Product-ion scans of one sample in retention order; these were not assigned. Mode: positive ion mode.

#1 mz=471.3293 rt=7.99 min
strong (>30%): 471.329
medium (5-30%): 423.802 221.976 197.087 373.223 337.279 407.242 284.194 413.309 468.541 185.112 448.699 455.360 385.331 359.121 183.095 331.170 207.102

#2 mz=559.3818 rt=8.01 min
strong (>30%): 559.381
medium (5-30%): 557.347 226.955 288.924 557.383 239.141 237.178 243.944 266.283 309.095 299.158 392.155 499.442 331.209 381.334 466.258 460.449 498.344

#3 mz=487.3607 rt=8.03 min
strong (>30%): 487.356
medium (5-30%): 485.288 485.337 315.139 254.142 199.146
weak (<5%): 195.122 485.789 177.123 447.288 468.319 174.035 485.232 358.239 439.293 464.335 389.098 421.837

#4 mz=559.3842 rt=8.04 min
strong (>30%): 559.379
medium (5-30%): 556.426 557.353 529.499 538.015 480.421 381.372 556.531 220.927 497.363 124.084 513.375 267.252 434.339 331.177 495.235 123.113 213.039

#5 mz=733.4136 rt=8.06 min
strong (>30%): 733.411
medium (5-30%): 613.471 226.954 653.455 632.458 556.442 404.224 430.907 367.100 365.310 169.087 401.148 611.815 638.375
weak (<5%): 269.999 694.479 443.370 651.720

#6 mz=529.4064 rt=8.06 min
strong (>30%): 226.953 467.910 525.541 348.329 170.935 232.961 361.255 241.158 327.061 510.305 527.560 191.104 265.148 414.208 497.310 177.112 486.122 509.415

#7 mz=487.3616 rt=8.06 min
strong (>30%): 487.358
medium (5-30%): 485.385 485.343 403.996 485.290 485.841 158.959 232.121 323.228 476.760 282.954 215.124 291.022 360.877 477.838 424.187 414.346 419.980

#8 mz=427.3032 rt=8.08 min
strong (>30%): 427.303
medium (5-30%): 120.082 288.914 220.928 404.176 188.109 244.766 339.212 231.076 210.161 288.238 133.101 127.149 167.100 293.209 424.258 105.068 153.100

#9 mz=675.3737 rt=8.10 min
strong (>30%): 675.372
medium (5-30%): 513.423 555.443 512.429 226.949 673.360 556.426 297.213 120.080 200.894 671.438 662.828 188.095 427.777 514.408 451.829 673.807 362.879

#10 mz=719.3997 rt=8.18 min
strong (>30%): 719.398
medium (5-30%): 599.448 716.438 717.534 358.159 344.795 717.430 554.256 190.988
weak (<5%): 317.096 462.869 501.236 147.085 203.055 534.466 659.424 716.956 540.469

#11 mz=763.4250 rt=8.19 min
strong (>30%): 763.426
medium (5-30%): 761.525 278.226 613.406 716.367 306.253 523.362 631.413 577.878 697.481 351.262 488.727 133.064 161.137 327.122 643.484 647.392 761.333

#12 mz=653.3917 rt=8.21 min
strong (>30%): 573.433 574.434
medium (5-30%): 575.443 269.250 381.309 495.075 275.111 354.238 241.176 303.185 540.422 551.240 573.557 145.047 315.316 495.398 121.984 270.205

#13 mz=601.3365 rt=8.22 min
strong (>30%): 601.333 481.385
medium (5-30%): 482.385 423.342 483.377 381.298 440.340 531.371 503.412
weak (<5%): 144.944 109.063 439.342 365.306 250.859 371.406 513.754 527.715 142.943

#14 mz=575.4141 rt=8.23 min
strong (>30%): 499.394 575.411
medium (5-30%): 494.439 227.243 130.085 413.374 551.887 505.317 393.369 479.244 500.394 165.079 210.115 288.915 481.387 327.266 518.869 561.405

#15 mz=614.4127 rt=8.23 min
strong (>30%): 614.410 611.282
medium (5-30%): 185.037 533.235 612.274 572.285 88.121 612.445 465.772 494.256 414.370 285.298 302.143 490.220 131.036 474.927 238.160 393.353

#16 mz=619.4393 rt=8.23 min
strong (>30%): 619.435 559.231 550.253 551.264 605.273 531.236 475.215 477.234 503.243
medium (5-30%): 433.203 476.225 515.243 549.251 504.217 521.254 560.237 486.224 617.462

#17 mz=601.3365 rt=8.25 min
strong (>30%): 601.334 481.385
medium (5-30%): 423.344 482.389 483.391 142.938
weak (<5%): 424.348 440.342 484.393 425.356 439.340 522.270 309.277 155.140 359.317 226.955 317.209 439.431

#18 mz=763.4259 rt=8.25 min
strong (>30%): 763.423
weak (<5%): 644.466 692.444 643.476 631.413 663.699 299.113 341.083 237.108 586.426 632.185 277.082 320.247 273.104 288.928 302.122 715.337 154.121

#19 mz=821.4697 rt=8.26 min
strong (>30%): 821.462
medium (5-30%): 380.218 783.697 704.542 191.947 481.255 194.101 220.939 315.188 219.144 226.961 719.382 719.545 779.941 268.170 158.964 459.335 690.435

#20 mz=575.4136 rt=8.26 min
strong (>30%): 499.396 575.412
medium (5-30%): 500.398 477.414 572.475 494.446 538.407 374.284 573.351 158.961 493.332 573.381 119.087 237.059 410.191
weak (<5%): 358.853 573.365 399.253

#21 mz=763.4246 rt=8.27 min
strong (>30%): 763.424
weak (<5%): 631.402 494.330 321.152 475.548 220.129 109.102 674.432 197.154 379.923 399.256 129.985 320.251 424.888 226.955 247.204 643.460 113.132

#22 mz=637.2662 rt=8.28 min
strong (>30%): 491.205 637.263 536.238 226.950
medium (5-30%): 537.248 492.206 158.963 635.473 477.230 504.216 633.456 563.231 500.225 479.266 536.302 635.393 276.119 446.741

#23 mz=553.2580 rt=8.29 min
strong (>30%): 553.254
medium (5-30%): 551.352 551.268 477.411 419.176 475.296 169.196 285.275 251.185 535.912
weak (<5%): 234.080 310.132 138.051 227.237 419.238 498.740 514.047 551.406

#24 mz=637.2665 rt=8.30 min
strong (>30%): 637.263 536.238 491.211
medium (5-30%): 477.225 537.250 226.949 564.225 521.221 492.213 479.243 474.252 493.215 569.365 501.227 425.254 430.905 140.171 502.229

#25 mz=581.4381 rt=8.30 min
strong (>30%): 499.395 581.437 500.402
medium (5-30%): 563.418 501.402 579.413 502.404 563.451 564.432 579.350
weak (<5%): 423.353 564.362 184.077 491.879 139.115 555.212 579.286 312.242

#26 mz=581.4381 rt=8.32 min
strong (>30%): 581.438 499.396
medium (5-30%): 500.400 579.353
weak (<5%): 501.400 495.811 313.192 129.070 255.228 304.243 295.175 564.448 214.878 267.119 294.276 158.964 181.068 285.285

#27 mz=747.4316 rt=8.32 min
strong (>30%): 747.429 627.483
medium (5-30%): 745.430 709.385 375.217 745.495 416.366 378.056 450.335 187.146 551.448 686.576 743.488 385.174 581.434 699.407 254.136 510.430

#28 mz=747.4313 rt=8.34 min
strong (>30%): 747.427 627.479
medium (5-30%): 628.483 569.441 745.289 745.508 744.549 647.502 335.195 357.218 559.333 395.330 570.439 150.125 356.910 404.916 446.173 685.351

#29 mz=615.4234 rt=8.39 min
strong (>30%): 615.423
medium (5-30%): 613.419
weak (<5%): 613.344 612.414 584.341 268.099 342.012 246.035 133.103 203.046 597.444 483.375 366.261 418.887 247.022 612.357 220.183 170.101

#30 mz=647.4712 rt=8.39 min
strong (>30%): 647.471
medium (5-30%): 645.356 645.476 333.248 645.925 241.204 644.463 266.144 437.997 279.193 288.917 573.385 226.958 532.384 175.023 373.137 571.381 644.813

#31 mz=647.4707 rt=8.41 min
strong (>30%): 647.467
medium (5-30%): 645.359 645.260 645.492 263.210 304.848 521.388 620.257 645.446 644.479 134.111 528.373 178.176 217.098 602.546 631.380 441.272 219.077

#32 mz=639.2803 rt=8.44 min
strong (>30%): 637.263 639.281
medium (5-30%): 550.223 527.400 492.211 636.417 493.255 537.252 452.212 548.242 430.915 566.251 421.222 563.227 622.435 385.170 637.381 521.255

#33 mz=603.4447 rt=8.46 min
strong (>30%): 603.441
medium (5-30%): 522.448 585.260 601.418 514.341 226.952 518.370 165.015 251.162 252.764 231.139 237.095 481.399 488.327 601.242 597.938 561.863 508.323

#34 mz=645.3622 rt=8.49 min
strong (>30%): 645.361
medium (5-30%): 643.497 191.176 525.407 641.500 642.498 411.292 607.417 142.940 302.216 138.088 135.122 642.414 556.667 642.586 643.445 578.515 204.052

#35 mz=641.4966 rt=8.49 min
strong (>30%): 641.494 639.404
medium (5-30%): 527.402 407.238 639.270 542.465 559.388 525.415 306.243 528.913 223.113 477.246 351.106 596.469 113.130 225.181 507.126 248.118

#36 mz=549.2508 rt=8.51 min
strong (>30%): 549.246
medium (5-30%): 522.258 521.257 546.391 521.311 149.022 505.183 219.926 311.233 470.328 519.358 506.176 266.134 540.506 547.255 115.961 438.722 463.255

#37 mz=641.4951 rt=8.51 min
strong (>30%): 641.494 639.400 525.416
medium (5-30%): 565.420 559.387 462.355 257.095 309.203 155.143 245.118 417.292 575.374 328.957 288.929 454.379 507.440 550.294 638.315

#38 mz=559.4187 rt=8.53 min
strong (>30%): 559.416
medium (5-30%): 139.119 463.760 288.921 488.376 259.061 353.901 331.267 542.822 159.112 188.147 501.357 516.270 227.195 447.330 543.481 225.181 529.307

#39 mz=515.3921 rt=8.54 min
strong (>30%): 515.392
medium (5-30%): 448.283 497.318 404.480 217.186 300.223 224.909 258.220 466.464 474.468 139.117 171.008 242.922 374.300 389.318 513.359 499.313 443.344

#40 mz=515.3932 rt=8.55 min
strong (>30%): 515.391
weak (<5%): 263.281 199.118 507.346 298.185 133.090 513.308 513.355 97.103 346.075 178.158 275.111 281.289 188.100 226.946 467.798 423.359 449.269

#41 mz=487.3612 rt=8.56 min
strong (>30%): 487.358
medium (5-30%): 485.786 485.343 485.289 418.004 409.756 447.314 477.359 263.039 189.040 452.447 261.132 252.182 320.130 411.341
weak (<5%): 447.272

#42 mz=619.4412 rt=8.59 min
strong (>30%): 531.236 617.469 619.438 515.243 543.423 550.259 617.458 551.255 477.226 521.252 559.232 485.221 616.426 560.234 524.236
medium (5-30%): 503.247 488.362 541.226

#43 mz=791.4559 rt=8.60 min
strong (>30%): 791.455
medium (5-30%): 672.503 269.175 525.198 125.935 692.261 703.586 721.800 378.299 574.491 161.134 385.256 131.091 705.763 505.353 372.158 411.139 659.567

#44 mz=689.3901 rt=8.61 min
strong (>30%): 689.387
medium (5-30%): 569.431 229.071 338.171 388.902 686.565 174.111 674.675 414.872 687.024 166.137 293.175 366.913 187.985 423.335 149.139 686.424 296.897

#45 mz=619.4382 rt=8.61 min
strong (>30%): 559.232 531.240 550.255 605.270 551.265 549.247 521.254 485.237 515.242 560.237 619.437 486.206 459.221 477.227
medium (5-30%): 476.216 503.243 577.245 532.238

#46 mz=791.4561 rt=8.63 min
strong (>30%): 791.452
medium (5-30%): 787.452 142.953 789.528 251.134 217.160 134.097 717.411 369.250 446.358 658.479 413.363 476.095 604.198 265.962 690.522 775.673 376.285

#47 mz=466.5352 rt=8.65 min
strong (>30%): 466.534
medium (5-30%): 446.377 463.271 317.284 167.108 427.358 183.041 339.288 464.326 352.868 271.256 129.992 269.201 155.106 239.156 311.686 178.923 359.305

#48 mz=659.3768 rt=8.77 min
strong (>30%): 659.379 539.427
medium (5-30%): 657.365 540.427 614.407 472.904 136.956 653.362 522.188 524.827 368.348 276.116 187.149 657.302 353.227 611.151 655.361 215.141

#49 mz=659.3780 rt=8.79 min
strong (>30%): 659.376 539.427
medium (5-30%): 540.430 482.391 657.383 223.140 615.340 435.194 514.720 553.249 227.201 339.281 226.946 255.206 397.239 445.908 587.424 215.144

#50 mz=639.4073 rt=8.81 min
strong (>30%): 557.436 637.263 558.439 639.406
medium (5-30%): 559.439 502.242 491.208 501.230 519.241 465.230 575.370 503.206 637.412 565.244 635.880 521.247 377.719 623.751

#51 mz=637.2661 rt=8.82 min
strong (>30%): 557.438 637.264 558.439 519.239 536.240
medium (5-30%): 537.243 559.447 501.220 491.205 492.213 492.257 158.967 538.257 477.227 465.229 362.919 565.249 430.909

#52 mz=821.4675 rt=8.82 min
strong (>30%): 821.463
medium (5-30%): 226.953 819.568 385.077 738.498 297.017 720.527 400.268 590.457 160.035 283.097 142.161 158.964 551.317 159.967 113.081 347.282 312.164

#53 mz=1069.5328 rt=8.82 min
strong (>30%): 535.268
medium (5-30%): 536.271 533.258 537.272 158.961 534.256 157.102 532.893 229.131 533.312 441.276 482.215 226.951 522.597 933.519 535.156 947.612 373.241

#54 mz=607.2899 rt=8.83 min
strong (>30%): 607.293
medium (5-30%): 533.251 535.268 536.269 447.216 579.289 534.250 450.239 520.242
weak (<5%): 561.236 476.257 461.223 460.225 506.235 462.230 492.243 322.323 258.162

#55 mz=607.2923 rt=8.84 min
strong (>30%): 607.291
medium (5-30%): 535.270 533.255 534.253
weak (<5%): 474.225 536.275 519.240 447.222 578.248 461.231 462.231 605.412 604.436 505.266 460.228 550.253 605.357 135.003

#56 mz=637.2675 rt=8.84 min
strong (>30%): 557.438 637.265
medium (5-30%): 558.437 491.204 536.239 519.239 501.235 520.239 564.237 557.506 571.394 464.221 521.251 529.302 503.204 635.400 586.566 631.410

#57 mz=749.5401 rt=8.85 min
strong (>30%): 749.537
medium (5-30%): 747.521 747.988 132.989 443.240 133.087 747.431 433.120
weak (<5%): 247.204 586.474 156.990 349.973 670.546 663.294 708.410 141.908 318.906 319.052

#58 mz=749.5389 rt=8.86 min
strong (>30%): 749.538
weak (<5%): 681.501 747.528 675.502 746.856 115.075 747.632 212.032 362.978 342.187 292.878 133.989 711.321 747.417 393.354 502.891 530.737 223.155

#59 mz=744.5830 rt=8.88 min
strong (>30%): 744.584 742.506 487.349 532.467 727.536 201.126 566.498 260.233 129.985 247.201 261.219 470.220 701.356 724.337 728.537 421.899 476.542
medium (5-30%): 213.085

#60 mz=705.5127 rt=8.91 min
strong (>30%): 705.512
medium (5-30%): 430.925
weak (<5%): 703.508 702.499 685.517 701.558 530.429 331.119 703.409 703.553 199.157 535.271 153.092 158.961 184.090 703.597 557.827 125.937

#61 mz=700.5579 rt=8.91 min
strong (>30%): 700.555 226.950 430.924 697.437 629.401 629.440 683.529
medium (5-30%): 628.243 236.113 248.103 119.085 241.916 458.320 117.087 565.445 251.027 386.132 420.057

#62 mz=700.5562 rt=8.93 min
strong (>30%): 700.556 430.918
medium (5-30%): 683.526 697.518 659.387 424.895 696.551 698.482 338.222 698.531 225.130 238.922 349.281 133.087 352.865 588.264 618.543 177.114

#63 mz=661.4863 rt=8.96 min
strong (>30%): 661.484
medium (5-30%): 659.380 539.429
weak (<5%): 226.948 597.417 540.430 321.209 658.475 505.218 369.361 229.201 305.237 659.460 480.242 231.027 493.677 497.145 135.118

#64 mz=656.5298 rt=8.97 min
strong (>30%): 656.528
medium (5-30%): 539.436 639.502 133.084 293.212 518.379 538.273 185.120 358.329 606.902 613.421 177.160 401.367 615.423 559.431 372.112 177.110 199.143

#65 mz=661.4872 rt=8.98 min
strong (>30%): 661.484
weak (<5%): 659.369 539.425 331.187 374.226 322.316 417.328 640.554 243.152 175.105 320.953 658.979 465.223 652.311 378.292 301.148 639.929 516.391

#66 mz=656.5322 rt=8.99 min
strong (>30%): 656.531 639.499
medium (5-30%): 653.394 654.407 640.496 653.301 513.438 654.306 156.017 240.040 221.191 335.249 480.286 240.161 231.081 481.395 406.880 408.725

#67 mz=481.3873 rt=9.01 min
strong (>30%): 481.386
weak (<5%): 439.894 387.212 479.466 254.139 466.383 361.209 479.340 166.078 309.140 380.335 411.729 231.197 413.252 183.205 283.174 348.222 442.289

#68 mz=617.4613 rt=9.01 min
strong (>30%): 617.460
weak (<5%): 615.365 177.099 342.051 318.973 391.209 615.327 279.080 520.579 152.033 481.387 339.050 414.775 584.476 287.137 601.789 614.451 412.322

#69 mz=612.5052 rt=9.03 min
strong (>30%): 612.505 595.478
medium (5-30%): 177.113 596.478 571.390 357.334 610.516 479.349 610.402 562.477 197.043 526.171 178.025 365.276 525.381 226.955 227.183 231.206

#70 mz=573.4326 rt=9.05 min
strong (>30%): 573.434
medium (5-30%): 570.463 570.330
weak (<5%): 558.274 571.463 554.425 507.319 276.155 403.296 226.947 425.451 540.987 271.259 293.110 472.264 493.429 571.555 569.888

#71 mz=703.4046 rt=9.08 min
strong (>30%): 703.400 540.461
medium (5-30%): 541.463 430.920 174.116 701.383 156.104 583.448 542.473 699.973 64.963 522.444 701.461 140.069 639.420 684.596 568.388 226.955

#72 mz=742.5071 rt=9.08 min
strong (>30%): 742.506
medium (5-30%): 739.478 739.519 424.884 143.089 388.290 724.501 541.247 376.150 437.364 662.592 726.529 252.021 369.238 654.094 461.201 533.284 243.941

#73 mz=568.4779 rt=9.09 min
strong (>30%): 568.481 551.456 158.965 362.930 327.197
medium (5-30%): 552.454 134.089 455.237 288.995 289.181 551.532 451.943 505.389 254.990 341.341 133.086 177.110 356.072

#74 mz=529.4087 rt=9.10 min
strong (>30%): 529.409
medium (5-30%): 527.382 453.760 527.559 254.142 287.133 468.357 487.703 391.126 485.784 166.055 235.120 135.037 210.889 409.337 177.025 331.133 386.331

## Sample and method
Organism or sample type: Cyanobacteria
Instrument: maXis
Preparation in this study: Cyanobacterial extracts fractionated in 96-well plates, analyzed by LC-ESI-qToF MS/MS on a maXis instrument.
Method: LC-ESI-qToF MS/MS, maXis
Dataset: Cyanobacteria
